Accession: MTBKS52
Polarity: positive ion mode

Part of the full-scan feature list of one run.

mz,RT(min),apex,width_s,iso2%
536.531,14.99,3.1e1,8,-
540.558,14.99,2.8e1,9,-
113.519,14.99,2.1e1,14,-
256.919,14.99,2.0e1,5,-
670.641,14.99,1.5e1,5,-
295.898,14.99,1.5e1,4,-
337.172,14.99,1.3e1,4,-
566.569,15.00,3.5e1,7,-
560.527,15.00,2.1e1,9,-
535.511,15.00,1.9e1,5,-
167.988,15.00,1.8e1,6,-
480.458,15.00,1.7e1,4,-
656.624,15.00,1.4e1,3,-
376.323,15.00,1.2e1,3,-
547.504,15.00,1.2e1,3,-
519.476,15.00,1.0e1,4,-
144.986,15.01,3.8e1,5,-
520.498,15.01,3.3e1,7,-
603.413,15.01,2.7e1,12,-
630.609,15.01,2.1e1,6,-
533.496,15.01,1.8e1,4,-
646.636,15.01,1.8e1,6,-
466.431,15.01,1.5e1,4,-
154.991,15.01,1.5e1,3,-
525.524,15.01,1.4e1,4,-
779.524,15.01,9.1e0,6,-
145.955,15.02,3.9e1,6,-
538.543,15.02,3.3e1,5,-
590.564,15.02,2.4e1,9,-
662.655,15.02,1.9e1,4,-
137.969,15.02,1.8e1,7,-
607.612,15.02,1.7e1,4,-
468.469,15.02,1.4e1,4,-
623.636,15.02,1.0e1,3,-
534.513,15.03,3.5e1,12,-
125.975,15.03,1.8e1,6,-
563.545,15.03,1.3e1,6,-
301.143,15.03,1.0e1,4,-
241.891,15.04,3.5e1,26,-
556.587,15.04,1.0e1,5,-
510.512,15.04,2.3e1,4,-
583.607,15.04,1.8e1,7,-
142.993,15.05,4.5e1,6,-
109.518,15.05,1.1e1,8,-
500.525,15.05,1.0e1,5,-
546.504,15.06,2.9e1,8,-
590.576,15.06,2.8e1,3,-
453.789,15.06,2.6e1,8,-
606.602,15.07,3.5e1,6,-
552.548,15.07,3.1e1,4,-
496.489,15.07,2.9e1,3,-
498.504,15.07,2.7e1,7,-
532.496,15.07,2.3e1,10,-
508.273,15.07,2.2e1,6,-
553.561,15.07,1.5e1,17,-
685.649,15.07,1.3e1,5,-
215.890,15.07,8.2e0,3,-
111.967,15.08,1.4e1,3,-
110.522,15.08,1.3e1,15,-
274.904,15.08,9.1e0,4,-
524.522,15.09,3.0e1,2,-
520.481,15.09,2.7e1,4,-
574.542,15.09,2.5e1,7,-
554.447,15.09,2.0e1,3,-
547.510,15.09,1.7e1,5,-
549.530,15.09,1.6e1,10,-
497.494,15.09,1.5e1,5,-
715.207,15.09,1.5e1,13,-
124.965,15.09,1.4e1,2,-
661.671,15.09,1.4e1,4,-
138.983,15.10,3.5e1,6,-
554.571,15.10,2.8e1,10,-
100.960,15.10,2.7e1,13,-
650.671,15.10,2.4e1,4,-
523.513,15.10,1.9e1,11,-
621.627,15.10,1.3e1,3,-
735.483,15.10,1.2e1,4,-
686.655,15.10,1.1e1,4,-
165.993,15.11,4.8e1,38,-
559.388,15.11,4.4e1,10,-
534.506,15.11,4.1e1,12,-
550.539,15.11,3.1e1,4,-
286.904,15.11,2.5e1,6,-
156.995,15.11,2.4e1,19,-
539.546,15.11,1.9e1,2,-
492.466,15.11,1.6e1,4,-
530.473,15.11,8.7e0,7,-
636.652,15.12,2.5e1,4,-
480.460,15.12,2.3e1,9,-
664.671,15.12,2.2e1,5,-
565.556,15.12,2.1e1,13,-
544.494,15.12,1.7e1,11,-
691.457,15.12,1.6e1,6,-
928.232,15.12,1.0e1,3,-
282.916,15.12,1.0e1,6,-
241.886,15.13,3.6e1,14,-
630.594,15.13,2.5e1,11,-
468.451,15.13,2.0e1,5,-
101.072,15.14,4.7e1,17,-
548.516,15.14,4.1e1,5,-
117.963,15.14,3.1e1,21,-
595.611,15.14,1.6e1,5,-
662.663,15.14,1.5e1,4,-
124.968,15.14,1.4e1,4,-
670.632,15.14,1.3e1,4,-
215.126,15.14,1.0e1,6,-
552.558,15.15,3.7e1,6,-
632.629,15.15,2.7e1,8,-
498.513,15.15,2.4e1,10,-
103.959,15.15,1.9e1,12,-
659.627,15.15,1.1e1,7,-
536.525,15.15,4.1e1,8,-
550.532,15.15,3.5e1,3,-
167.988,15.15,1.9e1,6,-
470.478,15.15,1.9e1,3,-
635.626,15.15,1.6e1,8,-
495.483,15.15,1.3e1,6,-
641.138,15.15,1.2e1,6,-
642.503,15.15,1.0e1,5,-
136.024,15.15,9.1e0,11,-
245.884,15.16,3.6e1,14,-
494.473,15.16,3.4e1,5,-
591.572,15.16,2.7e1,3,-
602.575,15.16,2.3e1,4,-
535.518,15.16,1.9e1,8,-
494.824,15.16,1.9e1,8,-
577.550,15.16,1.6e1,5,-
111.280,15.16,1.0e1,8,-
508.496,15.17,3.6e1,5,-
163.995,15.17,1.7e1,4,-
158.971,15.18,2.6e1,3,-
510.407,15.18,2.4e1,5,-
581.592,15.18,1.9e1,6,-
614.573,15.18,1.8e1,3,-
674.671,15.18,1.8e1,2,-
112.972,15.18,1.6e1,6,-
539.193,15.18,1.5e1,6,-
101.508,15.19,4.4e1,37,-
101.011,15.19,3.9e1,41,-
522.508,15.19,3.8e1,20,-
510.505,15.19,3.8e1,5,-
592.583,15.19,3.5e1,13,-
137.971,15.19,2.4e1,8,-
256.918,15.19,2.2e1,6,-
516.466,15.19,1.2e1,4,-
442.442,15.19,9.1e0,5,-
578.573,15.20,4.0e1,13,-
574.530,15.20,2.8e1,6,-
688.675,15.20,1.3e1,5,-
651.676,15.20,1.2e1,4,-
138.983,15.20,3.4e1,6,-
496.484,15.20,3.2e1,6,-
646.648,15.20,2.9e1,7,-
546.519,15.20,2.5e1,7,-
624.655,15.20,2.3e1,6,-
480.447,15.20,2.2e1,6,-
638.662,15.20,2.2e1,4,-
662.656,15.20,2.1e1,4,-
338.353,15.20,1.6e1,3,-
570.598,15.20,1.5e1,4,-
314.285,15.20,1.1e1,4,-
246.885,15.20,1.0e1,5,-
172.988,15.20,9.1e0,3,-
284.916,15.21,4.2e1,15,-
560.523,15.21,3.2e1,13,-
496.494,15.21,2.4e1,6,-
672.652,15.21,1.9e1,9,-
700.673,15.21,1.5e1,7,-
105.957,15.21,9.2e0,9,-
634.635,15.22,3.1e1,16,-
650.670,15.22,2.7e1,5,-
644.622,15.22,2.7e1,3,-
413.285,15.22,2.6e1,4,-
648.656,15.22,2.4e1,3,-
154.975,15.22,2.4e1,4,-
541.566,15.22,2.0e1,10,-
621.622,15.22,1.7e1,5,-
178.994,15.22,1.5e1,6,-
183.967,15.22,1.4e1,6,-
543.216,15.22,1.4e1,8,-
109.523,15.22,1.2e1,5,-
455.280,15.22,1.0e1,4,-
661.659,15.22,9.1e0,4,-
566.573,15.23,3.6e1,12,-
604.579,15.23,3.3e1,8,-
512.524,15.23,2.9e1,6,-
600.555,15.23,2.2e1,8,-
468.456,15.23,2.1e1,5,-
484.491,15.23,1.8e1,7,-
301.149,15.23,1.8e1,6,-
125.972,15.23,1.7e1,21,-
612.648,15.23,1.5e1,10,-
282.919,15.23,1.4e1,6,-
102.508,15.23,1.4e1,17,-
215.127,15.23,1.0e1,6,-
606.608,15.24,3.6e1,9,-
520.496,15.24,3.2e1,5,-
646.632,15.24,3.0e1,3,-
658.637,15.24,2.2e1,8,-
603.419,15.24,1.9e1,4,-
